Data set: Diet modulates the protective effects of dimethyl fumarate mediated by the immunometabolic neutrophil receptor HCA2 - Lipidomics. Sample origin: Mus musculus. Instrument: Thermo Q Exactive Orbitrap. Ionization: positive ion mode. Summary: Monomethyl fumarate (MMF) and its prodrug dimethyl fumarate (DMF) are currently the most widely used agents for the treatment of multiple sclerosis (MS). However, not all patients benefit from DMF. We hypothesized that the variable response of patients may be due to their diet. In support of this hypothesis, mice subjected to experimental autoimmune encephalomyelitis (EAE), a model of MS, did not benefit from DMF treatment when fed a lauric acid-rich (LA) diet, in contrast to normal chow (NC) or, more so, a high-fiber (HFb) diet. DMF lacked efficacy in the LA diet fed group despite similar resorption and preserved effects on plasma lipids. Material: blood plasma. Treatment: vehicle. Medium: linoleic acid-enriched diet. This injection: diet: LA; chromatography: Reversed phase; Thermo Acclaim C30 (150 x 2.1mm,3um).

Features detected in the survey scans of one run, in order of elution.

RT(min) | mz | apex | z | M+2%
17.59 | 339.032 | 1.2e6 | 2 | -
17.59 | 339.283 | 1.2e6 | - | -
17.59 | 747.523 | 1.1e6 | 1 | 50
17.59 | 808.699 | 1.1e6 | - | -
17.59 | 975.533 | 8.9e5 | - | -
17.59 | 1442.128 | 8.8e5 | - | -
17.59 | 698.624 | 8.8e5 | - | -
17.59 | 664.456 | 7.6e5 | - | -
17.59 | 301.749 | 6.4e5 | - | -
17.64 | 725.638 | 5.1e6 | 1 | 29
17.64 | 634.647 | 3.7e6 | 1 | -
17.64 | 962.753 | 1.9e6 | 1 | -
17.64 | 988.769 | 1.9e6 | - | -
17.64 | 856.714 | 1.8e6 | 1 | -
17.64 | 783.571 | 1.8e6 | - | -
17.64 | 774.542 | 1.3e6 | - | -
17.64 | 984.735 | 1.1e6 | - | -
17.64 | 782.682 | 1.1e6 | - | -
17.64 | 809.701 | 1.1e6 | - | -
17.64 | 755.651 | 8.1e5 | - | -
17.64 | 1029.502 | 7.9e5 | - | -
17.64 | 282.278 | 7.5e5 | - | -
17.64 | 689.618 | 5.1e5 | - | -
17.64 | 843.699 | 4.1e5 | - | -
17.64 | 257.209 | 4.1e5 | - | -
17.66 | 995.328 | 4.5e6 | 1 | 56
17.66 | 994.328 | 4.2e6 | - | -
17.66 | 628.372 | 3.6e6 | 1 | -
17.66 | 1398.135 | 1.9e6 | 1 | 69
17.66 | 693.602 | 1.5e6 | - | -
17.66 | 825.540 | 1.2e6 | 1 | -
17.66 | 1450.151 | 9.3e5 | - | -
17.70 | 731.556 | 4.9e6 | 1 | 18
17.70 | 465.393 | 3.5e6 | 1 | -
17.70 | 1403.223 | 3.0e6 | 1 | 63
17.70 | 788.652 | 1.7e6 | 1 | -
17.70 | 826.709 | 1.2e6 | 1 | -
17.75 | 656.581 | 3.6e6 | - | -
17.75 | 1272.126 | 2.8e6 | 1 | -
17.75 | 1327.206 | 1.9e6 | 1 | -
